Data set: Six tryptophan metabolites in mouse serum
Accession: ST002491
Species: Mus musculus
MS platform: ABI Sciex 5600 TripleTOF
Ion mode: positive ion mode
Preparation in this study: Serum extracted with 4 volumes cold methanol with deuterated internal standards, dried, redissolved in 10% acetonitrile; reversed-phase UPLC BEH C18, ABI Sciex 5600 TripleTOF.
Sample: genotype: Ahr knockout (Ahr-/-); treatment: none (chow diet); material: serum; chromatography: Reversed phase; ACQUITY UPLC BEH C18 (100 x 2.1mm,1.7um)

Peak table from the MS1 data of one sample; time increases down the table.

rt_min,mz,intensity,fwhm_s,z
15.24,533.3563,6.7e2,39,-
15.24,620.3919,6.1e2,34,-
15.24,823.5531,5.6e2,54,-
15.24,821.5357,3.6e2,36,-
15.24,545.3434,3.0e2,23,-
15.28,688.4140,1.1e3,10,-
15.28,816.5726,1.1e3,57,-
15.28,720.5717,7.5e2,44,-
15.28,628.4064,4.6e2,16,-
15.28,962.5575,4.5e2,44,-
15.28,840.6388,4.1e2,44,-
15.28,624.4141,3.2e2,16,-
15.33,674.4394,7.5e2,16,1
15.33,866.5713,6.3e2,60,1
15.33,375.2497,3.8e2,18,-
15.33,892.5826,2.5e2,10,-
15.37,771.6078,1.2e3,47,-
15.37,868.5309,8.5e2,31,-
15.37,717.5653,4.6e2,23,-
15.37,827.5318,4.0e2,41,-
15.37,906.5719,3.9e2,34,-
15.37,359.1508,3.4e2,39,-
15.41,704.4494,6.9e2,57,-
15.41,568.3410,4.5e2,49,-
15.41,856.5691,4.4e2,47,-
15.41,337.2728,4.0e2,21,-
15.45,594.4482,1.3e3,26,-
15.45,796.5469,6.8e2,26,-
15.45,838.5622,5.7e2,49,-
15.45,793.5625,5.3e2,36,-
15.45,890.5277,4.2e2,26,-
15.45,810.5164,4.1e2,28,-
15.45,816.0427,2.0e2,18,-
15.50,786.5019,1.4e3,16,-
15.50,879.5523,1.3e3,28,-
15.50,764.6032,1.3e3,41,-
15.50,886.5307,1.2e3,21,1
15.50,680.4201,1.1e3,16,-
15.50,321.2399,9.2e2,16,-
15.50,839.5552,8.9e2,16,-
15.50,759.5661,8.9e2,16,-
15.50,800.5720,8.7e2,21,-
15.50,872.5550,8.6e2,31,-
15.50,865.5567,8.6e2,39,-
15.50,690.4590,8.4e2,16,-
15.50,410.2560,8.0e2,34,-
15.50,905.5482,7.9e2,21,-
15.50,423.7712,7.8e2,13,-
15.50,882.4993,7.8e2,18,-
15.50,624.3950,7.3e2,13,-
15.50,925.7100,7.1e2,23,-
15.50,441.2091,7.1e2,18,-
15.50,402.2650,7.0e2,18,-
15.50,575.5040,7.0e2,41,-
15.50,351.2825,6.3e2,21,-
15.50,243.8828,5.5e2,28,-
15.50,896.5581,5.2e2,31,-
15.50,389.2541,5.2e2,21,-
15.50,339.1838,4.6e2,31,-
15.50,420.2445,3.6e2,52,-
15.50,603.9135,3.3e2,13,-
15.54,816.6355,9.7e2,65,-
15.54,435.3053,9.5e2,78,-
15.54,814.5532,8.3e2,16,-
15.54,650.4385,7.7e2,26,-
15.54,776.5701,7.4e2,23,-
15.54,902.4601,6.6e2,31,-
15.54,793.5535,6.2e2,31,-
15.54,385.8341,6.0e2,153,-
15.54,788.5276,5.5e2,21,-
15.54,844.5864,5.3e2,18,-
15.54,814.7951,5.0e2,21,-
15.54,846.6216,4.7e2,26,-
15.54,767.5391,4.5e2,28,-
15.54,353.1573,4.4e2,49,-
15.54,60.0442,4.4e2,75,-
15.54,708.5045,4.3e2,10,-
15.54,927.7253,4.2e2,16,-
15.54,408.3484,4.2e2,39,-
15.54,606.3978,4.1e2,21,-
15.54,746.5689,4.1e2,28,-
15.54,873.5706,3.3e2,28,-
15.54,721.4859,3.3e2,23,-
15.58,409.7556,6.9e2,47,-
15.58,250.1781,4.4e2,44,-
15.58,476.3148,3.7e2,28,-
15.63,813.5427,7.2e2,49,-
15.67,436.3043,8.1e2,62,-
15.67,435.8078,6.8e2,62,-
15.67,809.6455,6.6e2,39,-
15.67,787.6028,6.1e2,62,-
15.67,570.2807,5.8e2,16,-
15.67,847.5496,5.8e2,10,-
15.67,769.5915,5.7e2,39,-
15.67,517.3709,5.0e2,13,-
15.67,864.6418,4.6e2,54,-
15.67,722.5100,4.4e2,13,-
15.67,761.5884,4.1e2,41,-
15.67,414.2863,4.1e2,13,-
15.67,746.5588,4.0e2,13,-
15.67,386.3376,3.6e2,10,-
15.71,473.3459,7.5e2,13,-
15.71,848.5639,7.4e2,23,-
15.71,823.5592,6.9e2,26,-
15.71,419.2419,6.8e2,23,2
15.71,772.6107,6.7e2,39,-
15.71,816.6893,6.3e2,96,-
15.71,639.4932,6.2e2,41,1
15.71,740.5531,5.3e2,54,-
15.71,779.5405,5.2e2,34,-
15.71,363.3094,4.6e2,10,-
15.71,512.4168,4.1e2,10,-
15.80,674.4396,4.6e2,10,-
15.80,864.4658,3.7e2,16,-
15.89,693.4277,1.3e3,10,-
15.89,487.2904,1.3e3,23,-
15.89,868.5374,1.1e3,44,-
15.89,797.5377,9.3e2,13,-
15.89,684.4489,7.8e2,16,-
15.89,143.9584,4.4e2,158,-
15.89,762.5265,4.0e2,21,-
15.93,445.3658,1.4e3,39,-
15.93,391.2861,1.1e3,16,-
15.93,865.5677,6.4e2,18,-
15.93,84.9941,6.1e2,104,-
15.97,930.5663,8.1e2,28,-
15.97,124.0864,6.5e2,202,-
15.97,126.9609,6.4e2,106,-
15.97,851.5782,5.0e2,16,-
15.97,217.1050,2.5e2,26,-
16.02,799.5661,8.8e2,8,-
16.02,837.6698,4.8e2,34,-
16.06,717.5676,9.3e2,16,-
16.06,754.5410,8.6e2,16,-
16.06,824.5718,8.1e2,62,1
16.06,910.5241,6.7e2,57,-
16.06,436.3047,6.2e2,85,-
16.10,359.1513,1.1e3,10,-
16.10,435.3059,1.1e3,65,-
16.10,285.2214,7.7e2,13,-
16.10,725.5549,6.9e2,26,1
16.10,864.5571,5.6e2,52,-
16.10,487.2978,5.4e2,23,-
16.10,427.3256,5.0e2,21,-
16.10,476.3095,3.1e2,31,-
16.15,427.3211,6.2e2,28,-
16.15,838.5432,3.9e2,18,-
16.15,875.5877,3.3e2,10,-
16.19,303.6567,9.7e2,10,-
16.19,773.5505,6.3e2,23,-
16.19,533.3583,4.7e2,36,-
16.19,623.4996,3.8e2,39,-
16.19,305.2460,3.7e2,18,-
16.19,676.4475,3.4e2,13,-
16.19,622.4749,3.2e2,16,-
16.19,618.5160,2.9e2,23,-
16.23,848.5650,7.3e2,18,-
16.23,479.3305,4.4e2,60,-
16.23,752.5131,3.6e2,26,-
16.23,408.2411,3.4e2,21,-
16.23,469.1839,2.2e2,23,-
16.27,355.2844,8.6e2,13,-
16.27,293.2845,6.5e2,23,-
16.27,413.7851,5.9e2,73,-
16.27,665.5111,4.4e2,31,-
16.27,730.5334,4.0e2,21,-
16.27,420.2455,2.8e2,26,-
16.27,85.9404,2.0e2,49,-
16.32,184.0729,4.8e2,23,-
16.32,825.5759,4.2e2,16,-
16.32,904.5510,4.1e2,31,-
16.32,834.5291,3.2e2,18,-
16.32,608.3898,3.1e2,31,-
16.36,261.2206,1.4e3,10,-
16.36,407.8470,1.0e3,166,-
16.36,717.5780,8.3e2,23,1
16.36,727.5716,5.9e2,28,-
16.36,836.5264,5.2e2,18,-
16.36,760.5857,4.8e2,28,-
16.36,800.5761,4.5e2,23,-
16.36,775.5624,4.0e2,31,-
16.36,662.4393,3.8e2,28,-
16.36,879.5521,3.5e2,23,-
16.36,575.5003,3.4e2,26,-
16.36,386.3341,3.1e2,23,-
16.36,510.2826,2.7e2,41,-
16.36,859.5337,2.7e2,31,-
16.36,842.5243,2.3e2,21,-
16.40,508.3755,1.3e3,8,-
16.40,796.5585,7.7e2,26,-
16.40,353.2986,7.4e2,52,2
16.40,823.5743,6.8e2,31,-
16.40,838.5642,6.2e2,34,-
16.40,488.3050,6.0e2,13,-
16.40,847.5480,6.0e2,28,-
16.40,926.7160,5.4e2,16,-
16.40,846.6349,4.5e2,28,-
16.40,562.3817,3.9e2,21,-
16.40,394.2572,3.3e2,21,-
16.40,664.4505,3.3e2,18,-
16.40,544.3388,3.3e2,26,-
16.40,714.5377,3.2e2,23,-
16.40,341.1788,2.9e2,41,-
16.40,709.5085,2.5e2,23,-
16.40,735.5583,2.1e2,21,-
16.45,911.5276,4.0e2,52,-
16.45,815.5449,3.4e2,21,-
16.49,532.3551,1.3e3,41,-
16.49,539.3892,9.0e2,16,-
16.49,368.3379,4.0e2,23,-
16.49,707.5952,3.7e2,31,-
16.49,394.7562,3.0e2,16,-
16.49,364.2561,2.8e2,23,-
16.53,393.7549,4.0e2,47,-
16.53,560.3703,3.6e2,16,-
16.62,672.4203,1.4e3,10,-
16.66,502.3270,3.4e2,60,-
16.66,372.3085,3.1e2,13,-
16.66,789.5573,3.0e2,21,-
16.66,415.7773,2.5e2,23,-
16.66,892.5263,2.1e2,16,-
16.71,576.4030,1.1e3,13,-
16.71,817.5559,4.7e2,34,-
16.71,729.5858,4.5e2,52,-
16.71,804.0173,3.8e2,28,-
16.71,731.5416,2.7e2,26,-
16.71,821.5805,2.1e2,18,-
16.75,357.3006,1.4e3,62,-
16.75,868.5306,9.0e2,26,1
16.75,871.5478,7.7e2,31,-
16.75,798.5628,7.5e2,16,-
16.75,827.5979,6.0e2,18,-
16.75,469.3634,6.0e2,83,-
16.75,844.5927,5.4e2,18,-
16.75,575.4115,5.0e2,16,-
16.75,892.5887,5.0e2,34,-
16.75,826.5835,4.9e2,23,-
16.75,733.6109,4.8e2,34,-
16.75,570.4574,4.7e2,16,-
16.75,619.4377,4.6e2,13,-
16.75,935.5917,4.5e2,13,-
16.75,835.5299,4.0e2,34,-
16.75,426.3173,3.9e2,28,-
16.75,912.5270,3.8e2,26,-
16.75,414.7785,3.6e2,21,-
16.75,837.5502,3.5e2,21,-
16.75,700.5704,3.5e2,18,-
16.75,226.1803,2.9e2,41,-
16.75,798.6329,2.7e2,21,-
16.75,385.2925,2.7e2,21,-
16.75,908.5820,2.2e2,21,-
16.79,326.1626,1.2e3,10,-
16.79,482.4033,1.1e3,18,-
16.79,367.3354,9.2e2,67,-
16.79,531.3860,8.2e2,18,-
16.79,326.3049,8.0e2,10,-
16.79,796.5459,7.7e2,16,-
16.79,822.5951,7.1e2,26,-
16.79,718.5846,6.1e2,23,-
16.79,776.5243,5.8e2,16,-
16.79,927.7266,5.1e2,26,-
16.79,860.6037,4.4e2,26,-
16.79,928.4720,4.2e2,57,-
16.79,899.6935,3.7e2,26,-
16.84,771.6070,1.3e3,49,-
16.84,706.4630,1.1e3,10,-
16.84,400.3101,8.8e2,18,-
16.84,430.3753,8.5e2,96,-
16.84,809.6530,5.8e2,13,-
16.84,640.4941,5.7e2,47,-
16.84,755.5778,5.6e2,60,-
16.84,849.5653,5.6e2,39,-
16.84,880.5653,4.8e2,26,-
16.84,421.3521,4.7e2,18,-
16.84,941.6992,4.1e2,28,-
16.84,931.5684,4.0e2,23,-
16.84,898.5726,2.9e2,28,-
16.84,808.6726,2.9e2,26,-
16.84,815.8052,2.7e2,16,-
16.84,914.5628,2.6e2,26,-
16.88,303.2328,7.3e2,18,-
16.88,730.5405,6.5e2,23,-
16.88,737.5539,4.6e2,34,1
16.92,702.4673,1.0e3,8,-
16.92,377.3247,5.4e2,18,-
16.92,339.1809,4.5e2,54,-
16.92,627.5335,4.0e2,85,-
16.92,415.2804,2.7e2,54,-
16.92,487.3010,2.3e2,26,-
16.97,422.3827,7.7e2,18,-
16.97,622.4044,7.5e2,18,-
16.97,510.4342,4.0e2,13,-
16.97,777.5790,2.7e2,36,-
16.97,943.7134,2.4e2,16,-
17.01,438.3783,9.1e2,21,-
17.01,359.3166,8.9e2,26,-
17.01,341.3042,8.0e2,23,-
17.01,676.4519,6.2e2,23,-
17.01,466.4093,5.8e2,16,-
17.01,423.2661,4.9e2,67,-
17.01,533.3603,3.2e2,13,-
17.05,836.5403,3.6e2,13,-
17.10,827.6116,7.5e2,41,-
17.10,688.5522,5.7e2,52,-
17.10,762.5115,5.1e2,67,-
17.10,928.4814,5.0e2,18,-
17.14,403.3125,3.8e2,62,-
17.18,383.7917,1.2e3,10,-
17.18,639.4932,1.1e3,80,-
17.18,738.5061,7.3e2,57,1
17.18,753.5857,7.1e2,52,-
17.18,803.5977,7.1e2,73,-
17.18,874.5318,6.9e2,18,-
17.18,890.5686,6.4e2,18,-
17.18,721.5816,6.1e2,44,-
17.18,901.7062,5.8e2,49,-
17.18,577.5163,5.3e2,23,-
17.18,907.5694,4.9e2,44,-
17.18,881.5146,3.7e2,26,-
17.18,752.5233,3.6e2,31,-
17.18,266.1727,3.2e2,21,-
17.18,487.2968,3.0e2,18,-
17.22,493.3904,1.3e3,16,-
17.22,788.5567,1.3e3,21,-
17.22,355.0696,1.2e3,23,-
17.22,583.3208,1.1e3,16,-
17.22,878.5751,1.0e3,16,-
17.22,864.6458,9.2e2,23,-
17.22,799.5603,8.4e2,13,-
17.22,334.5159,6.6e2,10,-
17.22,861.6094,5.7e2,23,-
17.22,809.6458,5.3e2,31,-
17.22,357.8029,5.3e2,65,-
17.22,862.5657,4.6e2,21,-
17.22,413.2674,4.5e2,54,-
17.22,69.9932,4.5e2,101,-
17.22,740.5276,4.3e2,16,-
17.22,836.9042,3.6e2,44,-
17.27,793.5877,1.2e3,101,-
17.27,313.1444,7.7e2,23,-
17.27,796.7590,7.4e2,21,-
17.27,815.5621,6.5e2,26,-
17.27,822.6077,5.6e2,31,-
17.27,419.3146,4.4e2,18,-
17.27,826.6240,4.3e2,57,-
17.27,848.6546,4.0e2,21,-
17.27,623.3145,3.9e2,31,-
17.31,800.5776,1.0e3,21,-
17.31,509.2782,8.7e2,47,-
17.31,837.6147,8.3e2,26,-
17.31,767.5302,7.3e2,23,-
17.31,927.7171,5.8e2,28,-
17.31,756.4754,4.8e2,26,-
17.31,739.5451,4.2e2,28,-
17.31,760.5199,4.1e2,21,-
17.31,935.5885,3.9e2,28,-
17.35,768.5775,9.9e2,75,-
17.35,817.6421,8.0e2,54,-
17.35,309.1308,7.3e2,189,-
17.35,676.4519,6.5e2,16,-
17.35,897.5678,6.0e2,26,-
17.35,865.6449,4.8e2,44,-
17.35,686.4362,4.4e2,62,-
17.35,826.0412,3.6e2,21,-
17.40,824.5694,9.8e2,21,-
17.40,694.4675,7.2e2,21,-
17.44,814.5601,1.0e3,34,-
17.44,801.6115,9.4e2,54,-
17.44,816.6919,5.1e2,39,-
17.44,746.4978,5.1e2,31,-
17.48,564.3949,4.6e2,21,-
17.53,548.2993,1.1e3,10,-
17.53,734.5597,8.5e2,39,-
17.53,776.5750,7.7e2,39,-
17.53,850.5801,7.5e2,26,-
17.53,789.5475,7.4e2,41,-
17.53,765.5614,4.7e2,31,-
17.53,859.5263,4.7e2,13,-
17.57,838.5528,9.9e2,62,-
17.57,391.2830,7.8e2,67,-
17.57,853.6409,4.3e2,18,-
17.61,754.5798,6.9e2,26,-
17.66,951.5594,1.2e3,23,1
17.66,814.5690,7.8e2,10,-
17.66,413.2644,7.1e2,31,-
17.66,467.3726,5.1e2,21,-
17.66,794.6838,5.0e2,23,-
17.66,427.2486,4.9e2,26,-
17.66,399.2565,3.4e2,21,-
17.66,108.0800,3.0e2,31,-
17.70,844.5272,1.1e3,28,1
17.70,850.5943,9.0e2,13,-
17.70,821.5519,8.3e2,23,-
17.70,618.5153,6.6e2,49,-
17.74,801.5843,1.1e3,8,-
17.74,433.7461,6.5e2,26,-
17.74,898.4671,2.8e2,18,-
17.79,848.6460,9.9e2,18,-
17.79,800.5893,8.9e2,21,-
17.79,800.5101,7.4e2,16,-
